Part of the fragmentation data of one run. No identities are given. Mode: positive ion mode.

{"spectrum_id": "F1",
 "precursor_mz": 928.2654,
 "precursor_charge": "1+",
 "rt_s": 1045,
 "data": [[281.0773, 0.05], [283.0762, 0.05], [341.1666, 0.06], [343.0717, 0.05], [355.0791, 0.13], [356.1134, 0.13], [357.0586, 0.23], [358.1352, 0.06], [359.0458, 0.08], [371.1397, 0.09], [372.1882, 0.07], [373.0382, 0.13], [429.0605, 0.19], [430.0937, 0.19], [431.0799, 0.36], [432.0731, 0.21], [433.0853, 0.15], [445.1299, 0.05], [446.2657, 0.06], [447.1387, 0.09], [892.2971, 0.26], [893.2208, 1.00]]}

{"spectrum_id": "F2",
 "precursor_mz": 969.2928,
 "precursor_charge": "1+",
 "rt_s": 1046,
 "data": [[751.8595, 0.22], [768.6715, 0.44], [769.7259, 0.22], [778.6768, 0.45], [779.5996, 0.30], [780.7397, 0.28], [790.5728, 0.27], [791.7347, 0.54], [804.6208, 0.39], [806.7405, 0.33], [828.7939, 0.60], [829.6765, 0.41], [848.8214, 0.24], [865.4987, 0.23], [883.6570, 0.86], [884.5868, 1.00], [886.6205, 0.46], [901.2281, 0.25], [910.8717, 0.21], [929.9521, 0.21], [949.4737, 0.45], [953.2883, 0.20]]}

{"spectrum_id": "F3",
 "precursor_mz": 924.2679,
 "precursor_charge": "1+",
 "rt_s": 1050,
 "data": [[146.9819, 0.08], [147.0648, 0.05], [149.0448, 0.12], [207.0323, 0.08], [221.0848, 0.09], [223.0632, 0.12], [225.0420, 0.11], [266.9987, 0.23], [281.0508, 0.33], [285.0096, 0.28], [299.0620, 0.14], [324.9865, 0.03], [341.0176, 0.55], [355.0700, 1.00], [359.0291, 0.24], [371.0988, 0.04], [415.0404, 0.03], [429.0876, 0.11], [599.5063, 0.03], [621.4816, 0.13], [745.4746, 0.06], [804.5319, 0.03]]}

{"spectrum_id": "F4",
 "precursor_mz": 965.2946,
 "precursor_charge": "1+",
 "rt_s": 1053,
 "data": [[778.6648, 0.25], [790.6060, 0.18], [791.8329, 0.14], [802.6166, 0.49], [803.5129, 0.17], [804.6144, 0.45], [805.5184, 0.22], [806.5776, 0.26], [807.7742, 0.19], [828.5966, 0.37], [829.6059, 0.17], [877.0571, 0.17], [879.6013, 0.24], [880.6884, 1.00], [882.7795, 0.15], [890.9353, 0.17], [904.6397, 0.20], [905.4723, 0.17], [906.6276, 0.26], [907.6326, 0.22], [946.6071, 0.18], [947.6108, 0.26]]}

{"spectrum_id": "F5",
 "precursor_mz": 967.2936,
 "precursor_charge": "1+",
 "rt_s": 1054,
 "data": [[583.4938, 0.09], [778.6036, 1.00], [779.7087, 0.44], [790.6513, 0.13], [791.7144, 0.09], [803.6260, 0.10], [804.8188, 0.67], [805.7703, 0.21], [806.6461, 0.10], [828.5856, 0.20], [832.6199, 0.08], [863.6940, 0.10], [881.6655, 0.15], [882.5969, 0.09], [885.5717, 0.11], [907.6720, 0.16], [908.7002, 0.17], [909.7308, 0.14], [914.7361, 0.09], [931.7083, 0.12], [941.4250, 0.09], [949.6609, 0.21]]}

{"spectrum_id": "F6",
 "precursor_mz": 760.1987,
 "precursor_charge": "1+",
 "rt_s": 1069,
 "data": [[149.0450, 0.03], [184.0736, 0.29], [185.0771, 0.09], [186.0778, 0.07], [207.0326, 0.09], [223.0639, 0.43], [225.0432, 0.13], [266.9993, 0.20], [281.0513, 0.55], [285.0098, 0.20], [297.0827, 0.04], [299.0620, 0.24], [341.0181, 0.18], [355.0704, 1.00], [359.0287, 0.08], [371.1015, 0.06], [429.0887, 0.11]]}

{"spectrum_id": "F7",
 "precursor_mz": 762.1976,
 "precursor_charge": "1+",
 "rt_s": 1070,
 "data": [[184.0735, 0.35], [207.0322, 0.15], [223.0636, 0.65], [224.0639, 0.18], [225.0465, 0.19], [266.9985, 0.27], [267.9992, 0.10], [281.0511, 0.73], [282.0514, 0.34], [283.0481, 0.22], [285.0096, 0.24], [286.0098, 0.11], [299.0613, 0.27], [300.0622, 0.13], [301.0594, 0.10], [341.0174, 0.20], [342.0176, 0.12], [343.0151, 0.12], [355.0699, 1.00], [356.0703, 0.63], [357.0674, 0.59], [620.4712, 0.10]]}

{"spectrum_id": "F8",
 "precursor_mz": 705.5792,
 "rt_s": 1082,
 "data": [[184.0410, 1.00], [185.0241, 0.20], [686.5286, 0.14], [687.5636, 0.03]]}

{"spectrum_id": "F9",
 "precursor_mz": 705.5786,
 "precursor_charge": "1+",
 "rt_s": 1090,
 "data": [[184.0977, 1.00], [185.0449, 0.20], [686.6384, 0.13], [687.6293, 0.03]]}

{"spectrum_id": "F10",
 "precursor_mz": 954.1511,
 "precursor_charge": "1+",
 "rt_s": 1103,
 "data": [[682.9927, 0.03], [742.9532, 0.03], [816.9826, 0.13], [830.9927, 0.18], [846.9839, 0.05], [905.0005, 1.00], [919.1170, 0.16], [921.0428, 0.21], [937.0081, 0.06]]}

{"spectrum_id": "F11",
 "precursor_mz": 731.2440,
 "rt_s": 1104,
 "data": [[184.0734, 1.00], [185.0769, 0.15], [237.0794, 0.46], [238.0801, 0.19], [311.0982, 0.03]]}

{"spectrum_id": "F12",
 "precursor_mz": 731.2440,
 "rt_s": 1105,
 "data": [[184.1106, 0.67], [185.0548, 0.11], [237.0956, 0.18], [238.1162, 0.04], [311.1507, 0.03], [680.5652, 0.10], [681.2758, 1.00], [682.2062, 0.74], [712.6818, 0.11]]}

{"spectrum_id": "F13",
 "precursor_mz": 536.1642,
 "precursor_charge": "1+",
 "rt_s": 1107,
 "data": [[147.0659, 0.20], [149.0450, 0.34], [167.0556, 0.02], [221.0847, 0.13], [223.0639, 0.09], [225.0431, 0.02], [239.0953, 0.02], [281.0513, 1.00], [299.0620, 0.42], [326.9662, 0.15], [341.0182, 0.16], [344.9768, 0.11], [355.0706, 0.03], [359.0289, 0.07], [415.0371, 0.44], [503.1085, 0.02]]}

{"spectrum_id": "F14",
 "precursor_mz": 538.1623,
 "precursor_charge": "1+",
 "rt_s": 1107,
 "data": [[147.0656, 0.32], [149.0448, 0.55], [149.0623, 0.08], [150.0438, 0.07], [151.0415, 0.16], [221.0844, 0.15], [223.0655, 0.11], [281.0512, 0.92], [282.0515, 0.42], [283.0484, 1.00], [299.0617, 0.37], [300.0620, 0.18], [301.0590, 0.44], [326.9652, 0.08], [328.9630, 0.20], [341.0177, 0.08], [343.0152, 0.22], [346.9740, 0.14], [361.0261, 0.09], [415.0361, 0.10], [416.0369, 0.13], [417.0350, 0.78]]}

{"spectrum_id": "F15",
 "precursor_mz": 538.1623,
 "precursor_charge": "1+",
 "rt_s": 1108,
 "data": [[281.0809, 0.13], [282.0805, 0.09], [283.0545, 0.12], [299.0335, 0.03], [301.0199, 0.03], [503.5128, 0.03], [504.1612, 0.17], [505.0681, 0.45], [519.4892, 0.05], [520.2439, 0.54], [521.0809, 1.00]]}

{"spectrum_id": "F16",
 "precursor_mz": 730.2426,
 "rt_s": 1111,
 "data": [[184.0543, 0.23], [237.0648, 0.13], [681.1208, 1.00], [711.5755, 0.02]]}

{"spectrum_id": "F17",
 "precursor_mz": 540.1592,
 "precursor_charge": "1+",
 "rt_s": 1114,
 "data": [[147.0658, 0.22], [149.0448, 0.39], [149.0625, 0.17], [150.0436, 0.11], [151.0416, 0.31], [223.0792, 0.12], [281.0509, 0.32], [282.0513, 0.29], [283.0483, 1.00], [284.0489, 0.35], [285.0457, 0.39], [299.0614, 0.13], [300.0614, 0.15], [301.0588, 0.43], [302.0592, 0.15], [303.0566, 0.16], [330.9611, 0.10], [343.0154, 0.14], [345.0128, 0.14], [417.0348, 0.20], [418.0359, 0.16], [419.0326, 0.58]]}

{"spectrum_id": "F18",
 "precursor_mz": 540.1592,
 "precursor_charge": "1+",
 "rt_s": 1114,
 "data": [[281.0944, 0.02], [282.0585, 0.03], [283.0209, 0.10], [284.0316, 0.04], [285.0386, 0.04], [506.1729, 0.06], [507.1079, 0.39], [522.2221, 0.16], [523.1406, 1.00]]}

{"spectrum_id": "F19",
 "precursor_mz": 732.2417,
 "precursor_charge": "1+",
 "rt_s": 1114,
 "data": [[184.0845, 0.39], [237.0665, 0.08], [238.0340, 0.03], [239.1858, 0.03], [681.3389, 0.02], [682.2666, 0.17], [683.2218, 1.00]]}

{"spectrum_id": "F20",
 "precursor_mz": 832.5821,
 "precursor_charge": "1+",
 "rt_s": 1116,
 "data": [[184.0458, 1.00], [648.5338, 0.14], [649.5006, 0.06], [771.7096, 0.11], [772.5543, 0.98], [773.5408, 0.41]]}

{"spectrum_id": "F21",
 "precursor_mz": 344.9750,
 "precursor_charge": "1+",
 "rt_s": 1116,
 "data": [[171.2221, 0.16], [235.0215, 0.13], [283.1075, 0.13], [304.0370, 0.05], [327.1743, 1.00], [328.0746, 0.29]]}

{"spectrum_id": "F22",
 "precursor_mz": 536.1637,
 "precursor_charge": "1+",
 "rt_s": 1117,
 "data": [[147.0656, 0.20], [149.0448, 0.34], [167.0555, 0.03], [221.0844, 0.13], [223.0637, 0.09], [225.0426, 0.02], [239.0953, 0.02], [281.0511, 1.00], [299.0617, 0.42], [326.9659, 0.14], [341.0177, 0.16], [344.9766, 0.11], [355.0706, 0.02], [359.0286, 0.06], [415.0368, 0.42], [503.1068, 0.03]]}

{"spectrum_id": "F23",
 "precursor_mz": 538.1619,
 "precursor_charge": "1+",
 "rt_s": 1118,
 "data": [[281.0293, 0.09], [282.0500, 0.05], [283.0071, 0.13], [298.9622, 0.02], [504.0960, 0.03], [505.0857, 0.42], [520.4181, 0.11], [521.0899, 1.00], [521.7783, 0.03]]}

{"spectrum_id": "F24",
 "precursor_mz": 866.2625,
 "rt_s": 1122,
 "data": [[281.0044, 0.09], [355.0842, 0.38], [356.0826, 0.26], [357.0637, 0.32], [371.1457, 0.06], [372.0617, 0.05], [373.1256, 0.05], [429.0412, 0.08], [430.0824, 0.05], [431.1595, 0.11], [445.0931, 0.07], [446.0857, 0.05], [447.0881, 0.11], [503.1235, 0.08], [504.1493, 0.06], [505.1546, 0.15], [521.1520, 0.05], [577.0677, 0.04], [578.1481, 0.05], [579.2090, 0.10], [817.0648, 1.00], [831.2114, 0.25]]}

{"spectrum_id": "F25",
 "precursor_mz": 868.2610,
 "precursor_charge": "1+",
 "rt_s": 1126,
 "data": [[283.0333, 0.07], [355.0344, 0.24], [356.0101, 0.19], [357.0725, 0.47], [358.1135, 0.16], [359.0632, 0.16], [373.1128, 0.07], [430.0186, 0.05], [431.0255, 0.17], [446.2476, 0.06], [447.1866, 0.14], [505.1738, 0.12], [506.1014, 0.08], [507.1692, 0.09], [521.0707, 0.06], [579.1358, 0.09], [580.1695, 0.06], [802.9389, 0.06], [817.1027, 0.09], [818.3069, 0.27], [819.1479, 1.00], [833.2060, 0.31]]}

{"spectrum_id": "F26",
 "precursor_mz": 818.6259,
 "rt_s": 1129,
 "data": [[184.0309, 1.00], [532.4649, 0.02], [635.5237, 0.04], [758.6149, 0.02], [759.6061, 0.09], [760.6447, 0.52], [780.6270, 0.17], [781.6754, 0.04]]}

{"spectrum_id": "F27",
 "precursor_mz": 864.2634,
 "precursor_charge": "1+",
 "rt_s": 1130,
 "data": [[108.8597, 0.07], [149.0452, 0.12], [160.9874, 0.06], [221.0841, 0.15], [223.0628, 0.15], [237.0792, 0.69], [266.9991, 0.32], [281.0512, 0.51], [285.0090, 0.31], [299.0626, 0.17], [341.0181, 0.52], [355.0699, 1.00], [359.0290, 0.20], [391.3859, 0.06], [419.8336, 0.06], [429.0970, 0.08], [636.7675, 0.08], [650.2632, 0.07], [682.6312, 0.06], [686.6923, 0.06], [732.0364, 0.06], [790.2896, 0.08]]}

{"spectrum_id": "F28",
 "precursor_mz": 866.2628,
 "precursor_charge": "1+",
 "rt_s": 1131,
 "data": [[267.0143, 0.05], [281.0895, 0.05], [355.0640, 0.54], [356.0624, 0.20], [357.0990, 0.39], [371.2028, 0.09], [373.1104, 0.08], [429.0491, 0.13], [430.0977, 0.06], [431.1680, 0.10], [445.0815, 0.10], [446.2752, 0.08], [447.0901, 0.10], [503.0389, 0.09], [504.1775, 0.08], [505.1408, 0.13], [521.2129, 0.05], [578.1468, 0.09], [579.2109, 0.15], [815.6558, 0.07], [817.1609, 1.00], [831.2856, 0.35]]}

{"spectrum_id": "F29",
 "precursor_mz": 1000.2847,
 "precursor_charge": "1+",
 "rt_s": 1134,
 "data": [[266.9553, 0.08], [281.0674, 0.22], [282.0346, 0.09], [341.0435, 0.12], [342.0850, 0.06], [355.0510, 0.30], [356.0657, 0.15], [357.0883, 0.15], [371.0723, 0.22], [372.1135, 0.10], [373.1412, 0.09], [429.0845, 0.47], [430.1357, 0.28], [431.0922, 0.33], [445.0899, 0.13], [446.1377, 0.07], [447.1164, 0.09], [503.1477, 0.32], [504.1592, 0.20], [505.1320, 0.40], [964.3716, 0.38], [965.2578, 1.00]]}

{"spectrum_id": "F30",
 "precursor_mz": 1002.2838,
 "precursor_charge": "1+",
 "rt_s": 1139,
 "data": [[97.0484, 0.24], [103.0184, 0.23], [251.1490, 0.24], [266.9993, 0.47], [281.0505, 0.50], [341.0181, 0.69], [342.0149, 0.39], [343.0150, 0.81], [344.0167, 0.37], [355.0684, 0.62], [356.0715, 0.70], [357.0659, 1.00], [358.0672, 0.30], [359.0344, 0.38], [393.1323, 0.24], [655.7197, 0.24], [741.7410, 0.25]]}

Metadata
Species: Homo sapiens
Sample: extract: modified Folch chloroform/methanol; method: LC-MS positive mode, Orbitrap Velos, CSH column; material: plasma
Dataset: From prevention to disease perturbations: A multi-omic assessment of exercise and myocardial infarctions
